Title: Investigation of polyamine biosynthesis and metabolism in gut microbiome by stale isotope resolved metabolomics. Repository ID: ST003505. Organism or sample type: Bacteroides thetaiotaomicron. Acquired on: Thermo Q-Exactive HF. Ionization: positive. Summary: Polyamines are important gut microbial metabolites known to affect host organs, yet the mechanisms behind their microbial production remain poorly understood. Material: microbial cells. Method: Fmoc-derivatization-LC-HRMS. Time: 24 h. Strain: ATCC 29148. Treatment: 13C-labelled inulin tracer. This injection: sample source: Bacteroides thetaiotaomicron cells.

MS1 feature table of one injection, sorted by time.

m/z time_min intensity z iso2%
252.1342 7.95 3.4e7 1 -
178.0347 7.95 2.0e7 1 -
373.1394 7.95 1.7e7 1 -
115.0869 7.95 1.5e7 1 -
391.1417 7.95 1.1e7 1 14
179.0821 7.95 1.1e7 - -
356.1960 7.96 9.7e6 - -
727.3462 7.98 1.0e7 - -
355.1925 7.99 5.4e7 - -
131.1180 7.99 1.2e7 - -
358.1297 8.01 2.2e7 - -
450.2392 8.02 4.1e7 1 5
457.1869 8.05 1.5e7 - -
90.5264 8.07 9.1e6 - -
304.3031 8.15 1.0e7 1 -
376.1714 8.16 1.8e7 - -
306.3097 8.16 9.4e6 1 -
302.2964 8.18 1.2e7 1 -
320.1257 8.19 5.4e7 1 2
211.0866 8.19 1.6e7 - -
298.1438 8.20 1.0e8 1 2
120.0657 8.20 1.9e7 - -
300.2897 8.20 1.4e7 - -
407.6435 8.21 1.5e7 2 -
254.1543 8.21 1.2e7 - -
435.1914 8.22 4.4e7 1 -
179.0928 8.22 1.9e7 - -
539.1757 8.22 1.8e7 1 -
378.6226 8.23 5.7e7 2 -
498.1699 8.24 2.6e7 2 -
490.1812 8.24 1.0e7 2 -
90.0555 8.25 1.4e7 - -
262.0839 8.26 1.9e7 1 -
479.1964 8.26 1.8e7 1 -
240.1019 8.26 1.8e7 1 -
179.0854 8.27 3.1e9 1 1
330.3366 8.27 1.6e8 1 2
178.0778 8.27 3.7e7 - -
374.3628 8.27 3.2e7 1 -
589.1646 8.27 2.3e7 1 8
716.2637 8.27 1.7e7 1 23
537.2497 8.27 1.2e7 - -
495.6907 8.27 1.0e7 2 -
339.0652 8.27 1.0e7 1 -
952.4270 8.27 1.0e7 1 -
647.1988 8.27 8.9e6 - -
414.6331 8.28 2.3e7 2 -
473.2183 8.28 1.0e7 1 -
295.0860 8.29 1.1e7 2 -
179.0780 8.29 1.8e7 - -
129.1024 8.30 1.3e7 1 -
145.1336 8.31 2.4e7 1 -
367.2015 8.32 7.7e8 1 17
171.1128 8.32 1.3e8 1 13
90.0555 8.32 4.4e7 1 -
334.1049 8.32 2.9e7 - -
312.1229 8.32 2.6e7 - -
450.6437 8.32 1.1e7 - -
134.0449 8.33 2.3e7 - -
486.6544 8.33 1.9e7 - -
304.8716 8.33 8.7e6 - -
389.1835 8.35 1.7e8 1 16
405.1575 8.35 2.1e7 1 -
661.1856 8.35 1.2e7 - -
733.3955 8.35 9.7e6 1 38
134.0449 8.36 2.2e7 - -
181.0648 8.36 1.2e7 - -
498.2387 8.37 2.6e7 1 6
755.3774 8.37 1.2e7 - -
642.2119 8.37 1.0e7 2 -
487.1559 8.40 1.4e7 - -
118.0865 8.40 8.3e6 - -
322.3322 8.40 8.2e6 - -
314.3053 8.41 1.1e7 1 -
363.1337 8.42 1.6e7 1 5
318.3188 8.42 1.3e7 1 -
320.3255 8.42 1.1e7 - -
316.3121 8.44 1.2e7 - -
286.3016 8.44 1.0e7 1 26
284.2948 8.45 2.2e7 - -
90.0555 8.46 1.8e7 - -
464.2545 8.47 7.3e7 1 5
340.1544 8.47 2.2e7 1 3
118.0865 8.47 1.3e7 1 -
268.1656 8.47 1.0e7 1 -
356.3522 8.47 9.5e6 - -
116.0708 8.58 2.6e7 - -
308.0936 8.61 1.2e7 2 -
114.0552 8.63 4.7e7 - -
376.0947 8.68 3.9e7 - -
699.2279 8.69 1.4e7 1 11
116.0709 8.71 3.6e8 1 -
114.0553 8.71 8.0e7 1 3
294.1488 8.71 3.8e7 1 2
179.0821 8.71 1.6e7 - -
338.1385 8.72 7.9e8 1 3
160.0605 8.72 3.2e8 1 -
694.2433 8.72 4.9e7 2 -
697.2519 8.72 2.0e7 1 10
360.1205 8.74 2.0e8 1 3
351.1703 8.74 3.3e7 1 -
713.2170 8.74 1.7e7 1 14
298.3105 8.74 1.2e7 - -
377.0982 8.74 8.5e6 - -
525.6779 8.75 2.7e7 2 -
381.2173 8.81 5.6e7 1 7
403.1992 8.81 1.9e7 1 7
357.1121 8.82 2.2e7 - -
357.6139 8.86 1.0e7 - -
197.0598 8.87 7.9e7 1 1
209.0598 8.87 1.9e7 2 -
218.0651 8.88 2.0e7 1 -
329.2224 8.89 1.1e7 1 -
437.2072 8.94 1.5e7 1 3
285.5831 8.97 1.1e7 2 -
358.3679 8.99 8.7e7 1 3
195.0806 8.99 4.3e7 1 -
239.0704 8.99 1.4e7 1 -
167.0493 8.99 8.0e6 2 -
402.3943 9.00 1.6e7 1 4
376.2596 9.04 1.4e7 1 4
116.0709 9.06 3.1e7 - -
99.5316 9.07 9.5e6 - -
439.3572 9.08 1.0e7 1 7
372.1265 9.12 6.3e7 1 4
440.4100 9.12 4.7e7 1 4
150.0585 9.12 2.7e7 1 5
90.5264 9.18 1.0e7 - -
415.2114 9.21 1.0e8 1 -
432.2381 9.21 1.3e7 1 -
752.3652 9.21 9.0e6 1 12
194.1176 9.24 3.3e7 1 -
118.0865 9.27 9.0e6 1 7
233.0597 9.29 1.0e7 2 -
437.1933 9.30 2.9e7 1 -
453.1674 9.30 1.5e7 1 7
91.0547 9.33 1.5e7 - -
427.1651 9.35 8.6e8 1 5
122.0686 9.35 5.3e7 - -
449.1471 9.35 3.2e7 - -
473.2046 9.35 1.1e7 1 -
181.0648 9.37 1.6e7 1 -
121.0650 9.38 8.6e8 - -
179.0855 9.38 7.7e8 1 -
188.0706 9.38 7.4e7 1 -
118.0653 9.38 6.8e7 1 -
103.0546 9.38 4.9e7 - -
164.0706 9.38 4.8e7 - -
205.0972 9.38 4.2e7 1 -
91.0547 9.38 3.2e7 1 -
249.0869 9.38 3.1e7 - -
178.0777 9.38 3.1e7 - -
130.0653 9.38 1.3e7 - -
159.0917 9.38 1.3e7 1 -
146.0601 9.38 9.3e6 1 -
450.1505 9.38 9.2e6 1 -
182.0812 9.41 4.2e8 - -
360.1593 9.41 2.6e8 1 3
719.3111 9.41 2.3e8 1 14
122.0683 9.41 7.9e7 - -
383.1448 9.42 1.6e7 - -
382.1413 9.44 6.2e7 - -
451.2226 9.44 5.1e7 1 6
183.0846 9.44 4.2e7 - -
398.1153 9.44 1.5e7 1 8
316.1696 9.44 8.1e6 - -
93.0704 9.45 1.4e7 1 -
179.0821 9.45 1.3e7 1 -
144.9822 9.46 9.0e6 - -
485.2072 9.48 1.6e7 1 -
208.5622 9.54 1.3e7 - -
379.1329 9.56 1.5e7 1 -
90.5264 9.57 8.6e6 - -
220.0701 9.58 2.0e7 2 -
118.0654 9.58 1.6e7 - -
120.0810 9.64 1.1e8 - -
747.3062 9.70 3.2e7 1 13
213.5543 9.71 1.7e7 - -
179.0821 9.71 9.3e6 - -
166.0863 9.72 4.4e8 1 -
120.0810 9.72 3.1e8 1 -
388.1543 9.72 1.4e8 1 4
410.1363 9.72 1.0e8 1 4
103.0546 9.72 3.3e7 1 -
344.1646 9.72 3.1e7 1 4
397.1547 9.72 2.9e7 1 4
426.1103 9.72 2.3e7 1 7
118.0654 9.72 1.7e7 - -
146.0601 9.72 1.1e7 1 -
600.7013 9.72 9.1e6 2 -
775.3011 9.73 2.6e7 1 -
405.1809 9.73 1.5e7 1 -
794.2746 9.73 1.3e7 2 -
407.1278 9.77 1.1e7 - -
132.1020 9.83 1.5e7 - -
402.2177 9.83 1.3e7 1 5
376.1519 9.83 8.3e6 1 -
234.0676 9.88 9.8e6 1 -
120.0810 9.92 6.7e7 - -
121.0650 9.92 3.2e7 - -
468.4413 9.93 3.0e7 1 5
261.1388 9.97 9.4e6 1 2
121.0651 10.02 2.3e7 - -
166.0864 10.03 5.0e7 - -
99.5316 10.11 8.7e6 - -
540.4260 10.15 5.8e7 1 7
90.5264 10.15 1.1e7 - -
99.5316 10.16 1.0e7 - -
121.0650 10.21 1.4e7 - -
457.3676 10.22 1.4e8 1 6
439.3571 10.22 8.7e7 1 5
421.3465 10.22 1.9e7 1 6
318.7061 10.22 1.4e7 2 -
328.1367 10.33 1.6e7 1 5
98.5125 10.48 8.6e6 - -
98.5125 10.55 8.3e6 - -
383.1754 10.58 4.3e7 1 4
144.0809 10.58 1.6e7 1 -
205.0973 10.58 8.6e6 1 -
121.0651 10.64 8.7e6 - -
98.5125 10.68 9.3e6 - -
116.0709 10.69 1.1e7 1 -
90.5264 10.69 1.0e7 - -
121.0650 10.76 9.5e6 - -
90.5264 10.79 8.1e6 - -
98.5125 10.80 8.5e6 - -
563.2539 10.92 4.3e7 1 8
585.2359 10.97 9.0e6 1 8
632.3116 10.97 8.1e6 1 21
118.0653 11.00 1.8e7 - -
591.2487 11.02 6.0e7 1 11
687.3214 11.03 7.8e7 1 13
103.0546 11.04 1.5e7 1 5
179.0855 11.05 5.6e8 1 1
105.0702 11.05 3.7e8 1 -
166.0863 11.05 3.3e8 1 -
344.1645 11.05 1.5e8 1 4
366.1465 11.05 7.1e7 1 4
178.0778 11.05 1.8e7 - -
382.1203 11.05 1.7e7 1 -
118.0654 11.06 3.1e7 1 -
144.9822 11.06 8.1e6 - -
600.2128 11.08 1.0e8 1 9
212.0726 11.09 1.1e7 - -
363.1378 11.10 9.7e6 - -
118.0654 11.17 1.0e7 - -
132.1020 11.33 2.1e7 1 -
568.4573 11.37 4.8e7 1 8
359.2944 11.50 1.2e7 1 3
508.3423 11.51 3.2e7 1 18
286.2741 11.51 2.1e7 1 14
121.0650 11.52 2.5e7 1 -
166.0863 11.52 2.2e7 - -
547.2591 11.52 2.2e7 1 8
182.0813 11.52 1.6e7 1 -
427.1653 11.52 1.6e7 1 -
338.3416 11.52 1.3e7 1 -
130.0864 11.52 9.4e6 1 -
360.1593 11.52 9.0e6 1 -
149.0233 11.55 2.7e8 1 1
205.0860 11.55 4.6e7 1 1
279.1591 11.56 1.4e8 1 2
301.1411 11.56 2.4e7 - -
121.0650 11.61 1.3e7 1 -
547.2593 11.61 8.8e6 1 -
179.0855 11.71 1.2e8 - -
533.2430 11.72 6.8e8 1 8
337.1545 11.72 6.3e7 - -
311.1753 11.72 5.5e7 - -
115.0869 11.72 3.4e7 - -
555.2254 11.72 2.6e7 - -
98.0605 11.72 1.0e7 - -
571.1993 11.74 8.3e6 - -
180.0888 11.77 1.9e7 - -
178.0777 11.77 1.2e7 - -
338.1580 11.78 1.3e7 - -
312.1788 11.78 1.0e7 - -
556.2235 11.81 9.3e7 1 8
121.0650 11.83 1.2e7 1 -
547.2586 12.02 7.9e8 1 8
351.1702 12.02 2.5e7 1 4
325.1910 12.03 4.9e7 - -
129.1024 12.03 2.2e7 1 -
326.1945 12.07 1.1e7 - -
441.3727 12.18 6.6e7 1 6
423.3620 12.18 3.0e7 1 5
569.2411 12.21 2.9e7 1 -
129.1024 12.22 1.4e7 - -
129.1024 12.28 1.3e7 - -
403.2326 12.29 8.5e7 1 4
329.1594 12.29 1.7e7 1 3
425.2144 12.31 2.3e7 1 4
124.0871 12.37 9.1e6 - -
485.2897 12.42 3.4e7 1 6
336.3259 12.42 1.8e7 1 2
502.3162 12.42 1.2e7 1 6
507.2717 12.43 9.5e6 1 6
533.2436 12.47 3.2e7 1 -
508.3423 12.51 2.0e7 1 24
280.2635 12.52 5.4e7 1 5
286.2741 12.52 1.4e7 1 20
399.3106 12.57 3.3e7 1 4
357.2999 12.57 3.0e7 1 3
339.2895 12.57 1.3e7 1 3
439.3570 12.57 1.1e7 1 -
439.3031 12.58 3.0e7 1 4
561.2748 12.62 1.5e7 1 8
251.0468 12.69 2.0e7 1 1
352.3211 12.82 8.8e6 1 2
599.2541 12.88 1.8e7 1 9
582.2275 12.88 1.7e7 1 10
352.3394 12.88 1.6e7 1 -
208.0606 12.88 1.1e7 1 -
404.1493 12.88 1.1e7 1 4
164.0707 12.88 8.9e6 1 -
226.0711 12.88 8.8e6 1 -
124.0871 12.99 9.9e6 1 -
256.2634 13.31 2.0e8 1 -
283.2632 13.34 1.1e7 1 -
637.3052 13.35 2.6e7 1 8
149.0234 13.35 2.5e7 - -
124.0871 13.40 1.3e7 - -
83.0610 13.47 8.3e6 1 -
149.0233 13.53 1.4e8 - -
149.0234 13.58 1.8e8 1 1
803.5428 13.61 9.4e6 - -
124.0871 13.64 4.6e7 1 -
429.2401 13.64 1.9e7 1 -
123.0793 13.64 1.4e7 1 -
282.2791 13.65 2.4e8 1 2
381.2998 13.66 1.3e7 1 5
149.0234 13.69 1.8e8 1 -
167.0339 13.69 1.2e7 1 -
441.3210 13.69 9.6e6 - -
481.3136 13.72 1.3e7 - -
391.2838 13.73 6.7e8 1 4
413.2661 13.73 6.5e7 1 -
331.2842 13.73 3.4e7 1 3
279.1591 13.73 3.1e7 1 2
313.2736 13.73 2.9e7 1 3
150.0268 13.78 1.0e7 - -
124.0871 13.79 1.0e7 - -
83.0610 13.96 9.3e6 1 -
812.3690 14.03 1.3e7 1 22
312.3260 14.05 1.5e7 1 2
149.0234 14.10 9.7e6 - -
83.0610 14.13 8.7e6 - -
83.0610 14.23 8.9e6 - -
226.1801 14.34 5.3e7 1 1
228.1958 14.34 2.2e7 1 -
209.1537 14.34 1.2e7 1 -
208.1696 14.34 1.1e7 1 -
244.1908 14.34 1.1e7 1 -
124.0871 14.35 1.8e7 - -
408.3082 14.35 9.3e6 1 -
338.3225 14.36 9.5e6 1 -
338.3412 14.45 1.3e9 1 3
321.3152 14.45 1.6e7 - -
685.4352 14.45 1.4e7 - -
675.6758 14.47 1.3e8 1 12
124.0871 14.52 1.6e7 1 -
83.0610 14.63 1.3e7 - -
228.1958 14.75 4.2e7 1 -
226.1801 14.75 3.5e7 1 -
244.1907 14.75 2.9e7 1 1
83.0610 14.78 1.0e7 1 -
124.0871 14.78 8.9e6 - -
83.0609 14.79 8.6e6 1 -
124.0871 14.91 1.0e7 - -
663.4534 14.92 7.2e7 1 11
522.3578 14.92 6.5e7 1 -
524.3645 14.92 2.0e7 1 18
459.3022 14.92 1.2e7 1 6
179.0855 14.92 9.5e6 - -
544.3397 14.92 9.5e6 1 -
406.3293 14.92 9.3e6 1 4
300.2897 14.93 4.0e7 1 25
384.3471 14.93 1.8e7 1 4
706.4955 14.94 9.8e6 1 -
352.3393 14.97 2.3e7 1 3
83.0610 15.33 1.1e7 1 -
124.0871 15.33 1.1e7 1 -
83.0610 15.42 1.1e7 - -
83.0610 15.45 8.5e6 - -
83.0610 15.50 1.6e7 1 -
284.2947 15.55 1.4e8 1 2
83.0610 15.56 1.1e7 - -
83.0610 15.64 1.4e7 - -
111.0205 15.68 1.0e7 - -
83.0610 15.78 1.3e7 - -
310.3104 15.81 8.2e7 1 2
83.0610 15.84 1.1e7 - -
111.0205 15.85 1.0e7 - -
124.0871 15.88 1.4e7 - -
123.0793 15.89 8.2e6 - -
83.0610 15.95 1.3e7 - -
124.0872 15.99 1.8e7 1 -
359.3156 16.05 1.8e7 1 3
341.3051 16.05 1.2e7 1 3
685.4355 16.06 1.0e7 1 12
